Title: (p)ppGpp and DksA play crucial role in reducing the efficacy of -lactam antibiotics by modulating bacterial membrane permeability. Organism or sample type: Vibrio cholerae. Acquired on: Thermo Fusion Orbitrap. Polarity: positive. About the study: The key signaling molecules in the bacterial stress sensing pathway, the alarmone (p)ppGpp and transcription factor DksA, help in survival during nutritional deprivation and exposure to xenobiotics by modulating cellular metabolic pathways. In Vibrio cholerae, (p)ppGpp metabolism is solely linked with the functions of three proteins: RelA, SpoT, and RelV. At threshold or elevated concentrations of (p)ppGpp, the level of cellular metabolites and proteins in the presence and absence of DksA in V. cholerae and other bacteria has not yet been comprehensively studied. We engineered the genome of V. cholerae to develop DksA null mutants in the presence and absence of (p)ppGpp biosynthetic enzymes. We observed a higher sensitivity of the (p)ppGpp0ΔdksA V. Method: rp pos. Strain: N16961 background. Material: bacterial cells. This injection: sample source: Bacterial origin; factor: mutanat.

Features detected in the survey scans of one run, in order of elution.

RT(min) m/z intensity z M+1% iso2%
1.58 239.0950 8.0e3 - - -
1.58 369.3517 7.3e3 - - -
1.58 236.9982 6.8e3 - - -
1.58 235.2461 6.7e3 - - -
1.58 449.1216 5.7e3 - - -
1.58 176.9845 3.5e3 - - -
1.61 307.0338 7.6e3 - - -
1.61 223.1693 6.7e3 - - -
1.61 291.9513 5.7e3 - - -
1.61 229.1799 5.1e3 - - -
1.61 211.1329 5.0e3 - - -
1.61 262.9978 4.9e3 - - -
1.61 251.2006 4.3e3 - - -
1.61 131.9505 4.2e3 - - -
1.64 141.0909 1.2e4 - - -
1.64 298.1147 8.4e3 - - -
1.64 181.0097 7.0e3 - - -
1.64 215.2006 6.3e3 - - -
1.64 159.0652 5.3e3 - - -
1.64 255.1956 5.0e3 - - -
1.64 97.0077 4.9e3 - - -
1.64 158.1257 4.8e3 - - -
1.64 112.0758 4.1e3 - - -
1.67 247.1289 2.3e4 - - -
1.67 433.2787 1.8e4 - - -
1.67 274.0815 1.8e4 - - -
1.67 234.0972 1.7e4 - - -
1.67 311.0402 1.3e4 - - -
1.67 276.9868 1.1e4 - - -
1.67 205.1183 1.0e4 - - -
1.67 182.1037 1.0e4 - - -
1.67 183.1015 8.5e3 - - -
1.67 411.2967 7.7e3 - - -
1.67 197.1151 5.0e3 - - -
1.67 383.1677 4.5e3 - - -
1.70 216.1707 1.9e4 - - -
1.70 296.0634 1.7e4 - - -
1.70 224.0778 1.5e4 - - -
1.70 220.9982 1.4e4 - - -
1.70 477.0421 1.2e4 - - -
1.70 362.9800 9.5e3 - - -
1.70 333.0636 9.3e3 - - -
1.70 357.0368 8.8e3 - - -
1.70 253.0148 6.4e3 - - -
1.70 237.1848 5.8e3 - - -
1.70 499.0237 5.3e3 - - -
1.70 247.0926 5.2e3 - - -
1.70 397.2811 4.8e3 - - -
1.70 226.1591 3.9e3 - - -
1.73 419.2630 1.2e4 - - -
1.73 250.1299 7.7e3 - - -
1.73 187.1077 4.8e3 - - -
1.76 275.1351 1.4e4 - - -
1.76 224.1143 6.9e3 - - -
1.76 320.1454 6.5e3 - - -
1.76 434.2820 6.2e3 - - -
1.76 272.2302 5.3e3 - - -
1.76 104.0707 5.1e3 - - -
1.76 617.1966 3.7e3 - - -
1.78 165.0910 4.0e4 - - -
1.78 151.1482 8.1e3 - - -
1.78 255.0811 7.1e3 - - -
1.78 373.0807 6.5e3 - - -
1.78 193.1213 6.2e3 - - -
1.78 258.2509 6.1e3 - - -
1.78 313.2141 4.4e3 - - -
1.78 278.2329 4.0e3 - - -
1.78 276.1079 3.5e3 - - -
1.81 84.0445 1.3e4 - - -
1.81 246.1449 1.3e4 - - -
1.81 344.0912 9.6e3 - - -
1.81 346.2588 7.4e3 - - -
1.81 302.1721 4.5e3 - - -
1.81 112.0839 3.9e3 - - -
1.84 290.1347 1.3e4 - - -
1.84 593.1579 9.6e3 - - -
1.84 232.0129 8.0e3 - - -
1.84 141.0139 5.3e3 - - -
1.84 147.0139 4.8e3 - - -
1.87 162.0584 2.6e4 - - -
1.87 331.2844 1.3e4 - - -
1.87 235.1541 7.5e3 - - -
1.87 159.1129 7.0e3 - - -
1.87 702.0922 6.1e3 - - -
1.87 143.0816 4.6e3 - - -
1.87 151.0088 4.5e3 - - -
1.87 105.9349 4.2e3 - - -
1.87 256.1601 4.1e3 - - -
1.87 173.0806 4.0e3 - - -
1.90 166.0724 1.7e4 - - -
1.90 233.1132 8.8e3 - - -
1.90 149.0962 7.5e3 - - -
1.90 201.1849 6.6e3 - - -
1.90 241.1799 6.3e3 - - -
1.90 193.1223 6.1e3 - - -
1.90 128.1071 4.4e3 - - -
1.90 640.0457 4.2e3 - - -
1.90 95.0605 3.4e3 - - -
1.90 107.9669 3.2e3 - - -
1.90 152.0165 3.0e3 - - -
1.93 375.0952 1.6e4 - - -
1.93 159.1380 1.2e4 - - -
1.93 177.0071 5.1e3 - - -
1.93 70.0653 4.5e3 - - -
1.93 681.1136 3.8e3 - - -
1.93 158.0813 3.8e3 - - -
1.96 133.1012 1.4e4 - - -
1.96 237.2213 1.3e4 - - -
1.96 255.2683 1.2e4 - - -
1.96 90.9478 1.1e4 - - -
1.96 77.0599 1.0e4 - - -
1.96 173.1536 9.2e3 - - -
1.96 270.0139 8.5e3 - - -
1.96 442.3012 4.4e3 - - -
1.96 194.1468 4.1e3 - - -
1.99 158.1540 3.3e4 - - -
1.99 266.0425 1.4e4 - - -
1.99 74.0683 6.7e3 - - -
1.99 179.1067 5.9e3 - - -
1.99 243.2319 5.4e3 - - -
1.99 237.1849 5.0e3 - - -
1.99 469.0990 4.9e3 - - -
1.99 161.9696 4.9e3 - - -
1.99 267.2319 4.1e3 - - -
1.99 194.1621 3.9e3 - - -
1.99 173.0798 3.6e3 - - -
1.99 207.1592 3.1e3 - - -
2.02 462.1467 4.5e4 - - -
2.02 217.2162 3.3e4 - - -
2.02 130.9652 1.8e4 - - -
2.02 284.2666 9.8e3 - - -
2.02 225.1833 6.3e3 - - -
2.02 100.0394 5.5e3 - - -
2.02 241.2527 4.7e3 - - -
2.02 285.2425 4.3e3 - - -
2.02 219.2108 3.6e3 - - -
2.02 313.1987 3.4e3 - - -
2.05 99.1170 1.7e4 - - -
2.05 141.0910 1.4e4 - - -
2.05 464.1434 1.2e4 - - -
2.05 183.1016 9.7e3 - - -
2.05 125.0026 8.9e3 - - -
2.05 175.1329 6.6e3 - - -
2.05 239.1490 5.0e3 - - -
2.05 520.1390 4.8e3 - - -
2.05 204.0867 4.5e3 - - -
2.05 142.1672 3.9e3 - - -
2.05 143.9969 3.8e3 - - -
2.05 206.1984 3.6e3 - - -
2.08 148.9758 4.0e4 - - -
2.08 139.0503 2.5e4 - - -
2.08 332.0755 2.5e4 - - -
2.08 105.0034 2.4e4 - - -
2.08 151.0754 1.5e4 - - -
2.08 82.0734 1.4e4 - - -
2.08 190.0710 1.1e4 - - -
2.08 115.0389 9.2e3 - - -
2.08 170.0812 8.1e3 - - -
2.08 225.0430 6.2e3 - - -
2.08 121.0397 6.2e3 - - -
2.08 267.2683 4.7e3 - - -
2.08 189.0006 4.5e3 - - -
2.11 200.1755 4.5e3 - - -
2.11 96.0890 4.3e3 - - -
2.11 207.2108 4.2e3 - - -
2.11 179.1795 4.0e3 - - -
2.11 161.1173 3.2e3 - - -
2.14 203.0855 1.3e4 - - -
2.14 171.1744 1.2e4 - - -
2.14 212.0529 1.0e4 - - -
2.14 250.2014 5.3e3 - - -
2.14 455.4072 5.2e3 - - -
2.14 181.0288 4.8e3 - - -
2.14 113.0190 3.9e3 - - -
2.17 101.0235 1.5e4 - - -
2.17 174.9914 7.0e3 - - -
2.17 384.9674 5.2e3 - - -
2.17 297.2790 4.5e3 - - -
2.17 186.1569 4.1e3 - - -
2.20 217.1183 2.7e4 - - -
2.20 202.9863 1.3e4 - - -
2.20 175.0278 1.2e4 - - -
2.20 286.0899 1.1e4 - - -
2.20 191.0001 1.0e4 - - -
2.20 141.0153 1.0e4 - - -
2.20 218.9587 8.2e3 - - -
2.20 246.0973 7.8e3 - - -
2.20 207.0444 5.7e3 - - -
2.20 103.0391 5.6e3 - - -
2.20 594.1583 5.2e3 - - -
2.20 431.0858 2.9e3 - - -
2.23 199.2057 1.4e4 - - -
2.23 197.1900 9.7e3 - - -
2.23 205.1182 9.3e3 - - -
2.23 264.1078 6.4e3 - - -
2.23 228.0301 5.1e3 - - -
2.23 107.0009 4.6e3 - - -
2.23 163.0605 3.9e3 - - -
2.26 177.9560 2.5e4 - - -
2.26 333.1853 1.5e4 - - -
